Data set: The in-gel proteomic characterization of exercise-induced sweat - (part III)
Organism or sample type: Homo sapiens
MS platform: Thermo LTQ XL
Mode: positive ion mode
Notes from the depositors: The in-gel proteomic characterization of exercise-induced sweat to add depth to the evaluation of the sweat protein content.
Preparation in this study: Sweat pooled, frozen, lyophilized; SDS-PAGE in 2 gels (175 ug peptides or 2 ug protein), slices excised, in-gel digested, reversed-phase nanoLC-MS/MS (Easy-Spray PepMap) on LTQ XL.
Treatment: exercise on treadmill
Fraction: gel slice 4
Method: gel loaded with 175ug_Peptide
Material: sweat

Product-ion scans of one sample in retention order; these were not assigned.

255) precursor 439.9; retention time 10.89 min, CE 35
158.9, 60
243.1, 3
304.8, 12
308.9, 3
309.9, 3
323.1, 4
326.0, 21
339.1, 3
346.6, 24
353.2, 3
360.8, 3
367.9, 3
369.0, 6
376.6, 4
377.8, 3
395.1, 3
396.2, 12
397.1, 6
399.1, 2
399.9, 7
405.1, 4
411.0, 4
412.0, 3
412.9, 5
421.8, 69
422.9, 100
423.7, 40
440.1, 9

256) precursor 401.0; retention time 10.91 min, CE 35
306.9, 2
329.1, 2
357.0, 3
382.3, 11
383.0, 22
384.9, 100
386.0, 21
386.9, 2
400.7, 4

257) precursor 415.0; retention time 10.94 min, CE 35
273.3, 2
301.0, 7
321.0, 6
321.9, 2
324.8, 2
327.0, 100
343.8, 3
344.7, 18
357.3, 4
371.1, 4
373.7, 3
378.9, 3
386.6, 6
395.1, 3
396.4, 12
397.1, 35
398.0, 4
399.1, 5
414.9, 4

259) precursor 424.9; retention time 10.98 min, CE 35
159.0, 100
264.3, 4
278.2, 3
289.1, 7
295.2, 3
301.5, 3
310.8, 8
311.7, 6
330.8, 33
336.2, 4
344.0, 8
345.0, 7
353.0, 10
359.3, 6
363.2, 7
366.9, 6
378.9, 13
379.9, 4
381.5, 9
383.1, 4
384.0, 3
396.2, 9
396.9, 6
397.5, 3
406.2, 45
407.0, 79
407.9, 20
424.7, 15

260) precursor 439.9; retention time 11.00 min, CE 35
159.0, 62
300.1, 3
304.8, 3
326.3, 12
327.0, 19
346.2, 12
347.1, 14
353.0, 3
356.7, 6
357.3, 5
367.2, 4
369.2, 6
372.9, 4
377.7, 4
383.3, 3
395.0, 8
396.1, 7
397.0, 8
398.0, 6
404.8, 4
410.9, 4
413.0, 3
415.0, 3
421.1, 11
422.0, 75
422.9, 100
423.8, 20
439.8, 13

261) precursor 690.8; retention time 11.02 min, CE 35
471.9, 10
493.1, 18
495.4, 8
514.7, 5
535.5, 7
555.3, 11
572.9, 12
575.8, 39
576.9, 22
591.7, 7
595.2, 8
597.1, 12
627.7, 7
628.5, 5
632.4, 8
643.9, 8
645.7, 12
646.9, 7
654.8, 8
658.7, 10
660.2, 8
662.9, 8
669.9, 8
672.2, 47
672.9, 100
674.0, 12
675.0, 8
690.7, 10

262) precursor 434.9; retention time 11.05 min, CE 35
253.0, 6
296.5, 4
297.9, 5
320.0, 8
321.1, 6
326.8, 6
331.2, 3
340.8, 43
342.9, 6
347.1, 10
354.1, 4
355.4, 6
371.2, 16
371.8, 5
372.9, 5
374.8, 5
381.0, 3
389.2, 10
390.1, 5
392.9, 3
394.1, 5
404.1, 5
406.0, 6
407.4, 6
416.0, 35
416.9, 100
418.1, 6
434.9, 11

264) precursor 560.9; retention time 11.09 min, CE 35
283.3, 6
317.9, 8
334.8, 6
411.9, 11
424.1, 9
424.8, 11
427.9, 5
445.9, 9
446.9, 28
464.2, 7
466.8, 67
471.1, 10
473.3, 6
481.0, 6
486.2, 7
487.9, 11
497.4, 8
514.2, 11
517.3, 8
531.8, 8
533.3, 12
534.2, 9
537.7, 6
542.1, 82
542.8, 100
543.6, 26
552.0, 5
560.6, 11

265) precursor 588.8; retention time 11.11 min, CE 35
369.8, 5
416.7, 7
451.8, 4
452.8, 25
463.3, 5
473.4, 8
474.3, 29
475.1, 18
476.8, 4
494.2, 20
494.9, 15
495.8, 4
500.6, 5
502.7, 5
509.0, 7
512.8, 5
520.2, 4
542.2, 4
544.1, 7
544.9, 8
545.7, 4
546.7, 6
548.0, 5
561.3, 7
570.1, 44
570.9, 100
571.8, 14
588.9, 12

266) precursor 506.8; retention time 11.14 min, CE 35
240.7, 7
283.2, 8
370.8, 13
387.5, 7
391.5, 7
392.1, 11
393.0, 11
409.1, 8
411.8, 14
412.8, 26
415.7, 11
417.9, 10
421.0, 12
430.5, 21
431.1, 7
434.1, 12
436.5, 9
447.8, 10
461.7, 7
463.1, 26
465.4, 10
479.1, 9
486.9, 17
488.0, 42
488.9, 100
489.8, 57
497.6, 7
507.0, 22

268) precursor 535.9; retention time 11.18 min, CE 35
234.5, 5
379.0, 3
398.6, 2
399.2, 3
399.9, 3
420.7, 8
422.0, 100
437.5, 2
438.7, 10
439.8, 33
440.8, 6
441.7, 9
445.4, 2
446.9, 2
451.2, 3
462.9, 4
476.7, 5
487.1, 3
489.9, 4
491.3, 4
492.0, 4
506.9, 4
516.4, 7
517.3, 25
518.0, 28
519.0, 31
520.1, 8
521.0, 3

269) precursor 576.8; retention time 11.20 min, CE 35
311.0, 29
355.4, 11
358.2, 13
365.3, 10
440.7, 50
451.2, 21
461.1, 14
461.9, 20
463.0, 50
465.0, 21
479.8, 28
480.8, 10
482.0, 11
482.9, 29
498.1, 13
519.1, 10
529.8, 11
530.8, 21
532.3, 34
541.1, 18
545.9, 10
548.4, 10
549.2, 11
557.4, 12
558.2, 63
558.9, 100
559.9, 17
577.1, 14

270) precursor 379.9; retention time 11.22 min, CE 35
159.1, 3
165.0, 3
199.0, 2
204.0, 6
244.0, 11
264.9, 8
265.9, 8
284.9, 9
285.9, 22
291.1, 4
294.9, 6
300.1, 4
303.3, 5
316.8, 6
317.9, 2
321.0, 3
333.8, 3
334.9, 6
336.1, 7
337.4, 4
338.3, 7
343.8, 2
349.3, 3
350.3, 3
351.2, 2
361.2, 22
361.9, 100
363.0, 13

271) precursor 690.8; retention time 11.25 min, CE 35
328.0, 9
469.1, 8
532.5, 21
544.1, 13
553.0, 12
553.9, 16
554.8, 26
557.4, 18
575.7, 13
576.4, 37
577.3, 10
592.7, 12
594.5, 21
596.8, 69
626.9, 16
644.2, 15
646.2, 25
649.8, 9
654.1, 15
655.1, 9
655.8, 10
659.5, 8
661.9, 9
672.0, 100
672.9, 91
673.8, 21
678.0, 9
691.0, 14

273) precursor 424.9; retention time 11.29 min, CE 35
159.0, 100
284.3, 3
288.3, 2
295.2, 3
309.2, 3
310.6, 6
311.3, 6
319.2, 4
322.9, 2
329.0, 5
330.4, 9
331.1, 15
340.1, 6
343.9, 3
352.1, 3
363.5, 4
378.9, 9
380.2, 8
381.0, 9
383.7, 4
394.8, 3
396.3, 3
403.3, 3
405.2, 3
406.1, 29
407.0, 56
407.9, 8
425.0, 6

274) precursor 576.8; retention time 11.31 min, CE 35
311.0, 16
384.9, 5
428.5, 3
441.2, 4
462.2, 9
463.0, 15
479.8, 11
480.5, 4
481.3, 3
482.3, 11
483.1, 17
485.5, 3
488.1, 5
489.0, 3
490.8, 6
514.1, 10
517.2, 5
530.2, 4
531.0, 4
531.7, 3
532.5, 6
533.2, 4
536.1, 7
548.0, 6
549.2, 4
558.6, 100
559.8, 5
576.8, 5

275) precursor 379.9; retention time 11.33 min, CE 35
108.1, 8
159.0, 14
242.2, 6
243.1, 8
244.0, 20
264.9, 24
265.9, 8
284.7, 14
285.9, 53
294.9, 7
304.8, 7
315.1, 6
317.1, 6
319.1, 12
320.4, 6
334.0, 9
335.2, 15
336.1, 9
337.1, 10
337.9, 9
338.9, 8
350.0, 10
351.0, 6
352.8, 6
361.0, 86
362.0, 100
362.9, 23
364.7, 8

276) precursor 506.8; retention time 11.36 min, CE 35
158.9, 6
297.9, 6
324.2, 6
348.9, 5
357.1, 6
370.9, 16
386.1, 5
392.2, 21
393.1, 19
410.1, 5
413.0, 45
415.9, 9
433.2, 12
443.1, 8
443.9, 9
446.0, 6
447.8, 5
459.9, 7
461.0, 7
463.0, 12
465.2, 6
478.1, 6
479.2, 14
487.7, 23
488.9, 100
489.9, 21
497.7, 6
506.7, 10

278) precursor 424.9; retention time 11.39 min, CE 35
159.0, 100
179.2, 2
311.1, 2
324.3, 3
330.0, 5
330.8, 18
334.9, 6
343.0, 3
351.9, 3
352.9, 6
369.2, 2
380.3, 5
381.1, 3
382.2, 3
388.7, 2
392.8, 4
398.1, 3
404.5, 2
406.0, 30
406.8, 51
407.8, 5
424.9, 7

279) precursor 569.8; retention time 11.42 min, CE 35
319.1, 4
412.0, 4
413.4, 4
433.2, 5
434.0, 9
440.5, 5
452.9, 6
455.0, 21
455.9, 21
468.3, 4
471.0, 4
473.0, 7
475.0, 8
475.9, 8
477.1, 5
484.2, 7
493.3, 5
507.1, 5
525.0, 5
526.0, 7
528.8, 5
533.3, 8
533.9, 4
537.8, 4
550.9, 25
551.9, 100
552.8, 5
569.5, 21

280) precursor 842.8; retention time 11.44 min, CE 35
350.0, 9
382.0, 9
548.2, 9
551.4, 10
560.9, 35
632.9, 14
638.7, 20
673.3, 9
689.4, 10
700.9, 11
705.8, 45
706.8, 52
715.9, 9
727.7, 22
728.7, 52
744.0, 10
745.6, 34
747.7, 21
748.5, 20
749.6, 10
751.1, 17
757.7, 9
795.8, 12
798.7, 35
806.7, 25
824.0, 31
824.7, 100
829.8, 15

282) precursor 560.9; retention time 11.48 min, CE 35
279.1, 7
318.1, 6
349.1, 6
416.3, 6
418.5, 6
423.9, 7
425.0, 26
427.4, 6
430.7, 10
439.7, 7
445.3, 15
446.2, 19
447.0, 22
466.1, 35
467.0, 62
473.6, 7
484.4, 11
497.4, 6
499.1, 6
515.3, 19
516.9, 6
517.6, 8
524.8, 6
540.8, 14
542.2, 74
543.0, 100
544.0, 35
560.8, 16

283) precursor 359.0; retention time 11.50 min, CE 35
183.0, 3
223.0, 3
264.8, 5
268.1, 3
269.1, 4
269.8, 5
271.0, 5
274.2, 2
286.4, 4
313.4, 3
316.1, 3
318.0, 5
327.1, 5
339.7, 5
340.9, 100
342.0, 4
357.1, 3
359.0, 9

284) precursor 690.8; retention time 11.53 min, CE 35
474.1, 11
506.7, 10
541.2, 10
553.7, 25
554.4, 12
555.0, 50
558.4, 15
564.0, 7
576.4, 37
577.2, 43
592.3, 11
594.3, 9
596.9, 45
604.9, 13
627.2, 19
628.1, 20
631.0, 9
638.8, 8
644.2, 9
647.2, 22
655.1, 9
661.3, 21
662.9, 14
663.7, 12
672.1, 50
672.8, 100
673.5, 52
690.9, 9

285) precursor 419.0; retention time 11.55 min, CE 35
221.0, 4
304.9, 9
325.0, 22
329.0, 3
330.0, 7
330.9, 2
331.6, 2
334.1, 3
344.2, 3
358.3, 2
372.2, 3
373.0, 3
385.1, 2
400.9, 100
401.9, 15
403.0, 28

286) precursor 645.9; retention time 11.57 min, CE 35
433.5, 4
454.0, 4
465.0, 4
466.1, 6
473.3, 5
484.6, 5
508.8, 16
509.8, 40
513.9, 6
530.9, 22
531.9, 43
549.3, 5
550.6, 8
551.8, 24
555.8, 7
560.4, 8
561.0, 37
565.3, 5
574.5, 6
581.9, 9
582.7, 9
583.9, 4
599.9, 5
604.7, 12
619.1, 5
627.2, 47
627.9, 100
628.9, 6

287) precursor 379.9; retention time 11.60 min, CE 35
198.9, 5
243.9, 46
251.0, 6
265.1, 7
266.1, 12
272.1, 10
278.9, 9
285.0, 12
286.0, 62
286.9, 8
289.2, 9
291.9, 6
295.0, 10
298.1, 9
308.9, 7
316.6, 10
322.3, 6
334.8, 22
336.1, 16
337.7, 8
339.0, 9
343.2, 16
348.7, 7
351.0, 5
360.4, 6
361.2, 84
361.9, 100
362.9, 31

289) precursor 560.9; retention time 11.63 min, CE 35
159.0, 15
418.5, 6
419.6, 8
423.1, 6
423.9, 9
424.7, 58
434.5, 10
445.6, 13
447.0, 23
464.3, 15
466.1, 21
466.9, 62
469.4, 6
472.7, 6
481.3, 12
487.8, 11
499.4, 6
513.7, 9
516.1, 9
517.2, 14
520.1, 14
524.8, 9
533.2, 8
534.3, 6
539.6, 9
541.9, 54
542.9, 100
543.9, 20

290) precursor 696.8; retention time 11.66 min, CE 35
560.3, 5
560.9, 100
582.0, 4
582.9, 11
602.7, 8
678.0, 5
678.8, 19
679.8, 4

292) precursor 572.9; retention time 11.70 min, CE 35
243.0, 4
301.0, 5
345.0, 6
431.2, 7
435.9, 11
436.8, 60
440.8, 5
458.2, 9
459.0, 47
475.9, 11
478.8, 49
486.8, 8
487.9, 10
492.8, 5
500.5, 5
509.2, 4
527.0, 6
527.9, 6
532.0, 8
536.7, 13
541.7, 6
543.5, 6
544.2, 7
552.8, 7
554.2, 41
555.0, 100
556.0, 32
572.6, 20

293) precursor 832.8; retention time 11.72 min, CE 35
424.9, 3
431.0, 5
560.8, 12
673.0, 3
696.2, 22
696.9, 100
717.9, 8
718.7, 21
735.2, 2
736.4, 3
737.2, 2
738.8, 21
747.8, 4
795.9, 3
797.0, 2
813.7, 10
814.7, 15
815.6, 4

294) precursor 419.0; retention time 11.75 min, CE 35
159.1, 2
221.1, 4
230.4, 2
282.9, 6
290.3, 2
301.3, 3
304.5, 10
325.0, 38
329.4, 6
331.2, 5
333.1, 3
342.6, 2
346.8, 5
372.3, 2
373.0, 4
375.1, 8
375.8, 3
382.9, 5
399.3, 5
400.2, 14
401.0, 100
402.0, 10
403.1, 16
419.1, 3

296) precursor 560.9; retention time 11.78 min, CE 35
159.1, 11
409.0, 5
418.6, 4
424.0, 6
425.0, 26
429.0, 4
446.0, 16
446.9, 19
447.6, 4
461.7, 4
465.2, 8
466.2, 12
466.9, 42
497.7, 5
499.1, 4
500.1, 4
501.0, 5
514.9, 6
516.1, 6
517.0, 4
517.6, 4
525.0, 6
532.1, 4
540.6, 5
541.8, 27
542.8, 100
543.9, 12
561.2, 11

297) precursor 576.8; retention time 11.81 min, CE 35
221.1, 4
311.0, 25
343.1, 3
347.2, 3
440.9, 22
442.4, 5
461.7, 3
462.8, 26
477.0, 4
480.2, 3
482.2, 5
482.9, 44
489.1, 4
491.9, 4
499.5, 5
504.1, 4
506.8, 4
529.9, 4
532.0, 7
533.0, 10
535.2, 4
549.0, 5
550.9, 3
558.0, 45
558.9, 100
559.9, 10
568.0, 4
576.6, 14

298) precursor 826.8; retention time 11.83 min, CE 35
544.9, 3
560.9, 5
596.9, 3
598.1, 2
623.8, 2
689.6, 21
690.8, 100
707.9, 11
711.9, 15
712.8, 20
729.9, 3
730.6, 4
731.8, 4
732.7, 17
737.7, 3
754.0, 2
779.6, 3
781.8, 4
782.8, 6
790.2, 4
791.0, 2
796.2, 3
804.1, 2
806.6, 4
807.9, 22
808.7, 38
809.5, 6
826.7, 4

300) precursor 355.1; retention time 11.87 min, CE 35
159.1, 3
241.0, 2
261.0, 4
267.1, 100
269.0, 3
283.1, 2
284.9, 9
311.0, 5
336.8, 23
337.5, 4
338.9, 8
354.7, 3

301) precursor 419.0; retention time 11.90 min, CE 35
220.9, 5
305.0, 13
322.9, 3
324.2, 6
325.0, 41
329.1, 7
330.0, 4
331.1, 5
342.9, 6
345.9, 3
373.1, 4
374.0, 2
374.8, 10
383.1, 4
390.7, 4
391.7, 5
393.1, 2
399.2, 5
400.3, 16
401.0, 100
401.9, 12
403.0, 14
418.8, 7

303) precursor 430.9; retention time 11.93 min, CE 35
158.9, 100
294.3, 4
295.1, 20
316.9, 8
334.7, 3
336.3, 6
337.0, 30
341.0, 5
342.0, 9
343.2, 4
412.1, 7
412.8, 23
413.8, 3
430.6, 2

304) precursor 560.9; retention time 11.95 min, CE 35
158.9, 13
418.7, 3
423.9, 4
425.0, 44
428.9, 4
442.3, 3
446.0, 16
447.0, 26
454.9, 3
465.7, 8
466.9, 81
471.4, 6
472.1, 4
476.1, 6
488.3, 4
497.8, 6
500.3, 4
514.4, 8
516.1, 11
523.1, 4
524.4, 5
532.3, 3
540.5, 5
541.8, 51
542.7, 100
543.5, 7
544.2, 3
560.8, 9

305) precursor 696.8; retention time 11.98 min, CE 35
560.9, 100
581.9, 2
582.9, 6
602.9, 9
678.6, 18
696.8, 3

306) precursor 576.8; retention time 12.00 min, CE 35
311.0, 26
354.6, 5
440.2, 14
441.0, 22
457.3, 5
458.9, 5
462.0, 17
462.9, 24
480.8, 5
482.2, 16
482.9, 33
489.1, 8
491.1, 7
492.1, 7
505.0, 5
513.8, 9
530.8, 6
531.9, 11
532.9, 9
539.0, 5
540.0, 5
541.1, 9
548.8, 6
557.0, 9
558.0, 43
558.9, 100
559.8, 6
577.0, 6

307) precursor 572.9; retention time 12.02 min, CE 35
435.9, 5
436.9, 45
455.2, 3
457.2, 3
458.1, 6
459.0, 34
474.6, 3
476.7, 5
477.7, 7
478.8, 19
479.6, 6
486.8, 5
509.0, 3
509.9, 4
525.7, 2
526.9, 5
527.8, 4
529.0, 5
531.6, 8
536.3, 4
544.6, 3
545.6, 3
552.9, 3
554.1, 20
554.9, 100
556.0, 5
563.3, 2
572.7, 10

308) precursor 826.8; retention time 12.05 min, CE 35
545.0, 5
554.9, 2
560.8, 5
561.4, 2
596.9, 2
623.0, 2
690.0, 27
690.9, 100
693.6, 3
695.0, 3
708.1, 8
708.8, 3
712.1, 16
712.8, 22
729.9, 4
732.1, 6
732.9, 24
740.9, 3
750.3, 2
764.2, 2
780.4, 4
782.8, 3
790.6, 5
808.0, 22
808.8, 25
809.7, 4
826.7, 5

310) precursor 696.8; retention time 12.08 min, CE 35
560.9, 100
582.5, 5
583.2, 4
602.8, 6
678.2, 5
678.9, 14
696.6, 4

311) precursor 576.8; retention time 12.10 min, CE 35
304.5, 5
311.1, 33
339.2, 5
440.1, 16
440.9, 32
460.9, 5
462.2, 15
462.9, 30
477.9, 5
480.9, 10
482.1, 6
482.9, 60
488.9, 4
491.0, 7
492.0, 8
499.2, 5
514.1, 7
515.0, 5
532.0, 9
532.9, 13
547.2, 6
556.1, 7
556.9, 7
558.1, 48
558.8, 100
559.7, 11
575.2, 6
577.0, 19

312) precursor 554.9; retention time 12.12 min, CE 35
339.1, 4
366.9, 3
398.0, 4
417.9, 3
419.0, 12
436.1, 7
439.7, 8
440.9, 17
458.5, 9
460.9, 100
461.7, 6
468.9, 4
470.0, 5
477.1, 3
478.0, 6
478.6, 6
491.1, 4
492.0, 3
501.0, 3
508.9, 3
518.9, 10
525.1, 4
527.3, 6
534.7, 12
536.0, 39
536.9, 89
538.0, 5
554.7, 11

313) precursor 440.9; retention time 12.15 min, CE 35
158.9, 48
303.9, 19
305.0, 17
325.8, 19
327.1, 4
340.6, 4
345.7, 9
346.9, 28
349.0, 7
350.3, 6
355.1, 7
359.8, 4
364.8, 4
376.9, 6
378.0, 6
379.1, 6
394.6, 5
395.8, 7
397.1, 4
403.4, 4
412.1, 10
421.8, 88
422.9, 100
423.7, 24
424.3, 5
430.8, 4
438.9, 5
440.7, 6

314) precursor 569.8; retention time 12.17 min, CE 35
353.2, 4
432.9, 26
433.9, 18
434.9, 3
438.9, 4
454.3, 7
455.0, 73
456.0, 12
457.2, 5
472.8, 18
473.9, 7
474.9, 21
475.9, 20
480.8, 4
483.6, 4
484.4, 3
485.1, 11
513.1, 5
523.7, 6
525.9, 5
526.9, 4
532.0, 4
533.8, 9
549.3, 5
550.7, 67
551.9, 100
553.1, 11
569.8, 27

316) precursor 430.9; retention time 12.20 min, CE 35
158.9, 100
294.3, 4
295.0, 22
316.8, 5
336.0, 3
336.8, 30
341.0, 3
342.2, 8
343.0, 3
412.0, 5
412.8, 22
431.0, 3

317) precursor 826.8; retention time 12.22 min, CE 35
544.9, 4
561.0, 3
689.4, 7
690.8, 100
694.0, 3
696.6, 2
708.2, 10
711.9, 16
712.7, 22
729.9, 2
730.8, 5
732.8, 29
739.1, 2
763.9, 4
780.9, 5
790.2, 3
790.9, 2
807.0, 2
807.9, 12
808.7, 26
826.5, 4

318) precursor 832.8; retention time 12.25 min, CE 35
424.9, 6
431.0, 5
560.8, 16
696.2, 34
696.8, 100
717.7, 7
718.9, 15
738.0, 3
738.9, 17
788.0, 2
813.9, 8
814.8, 20
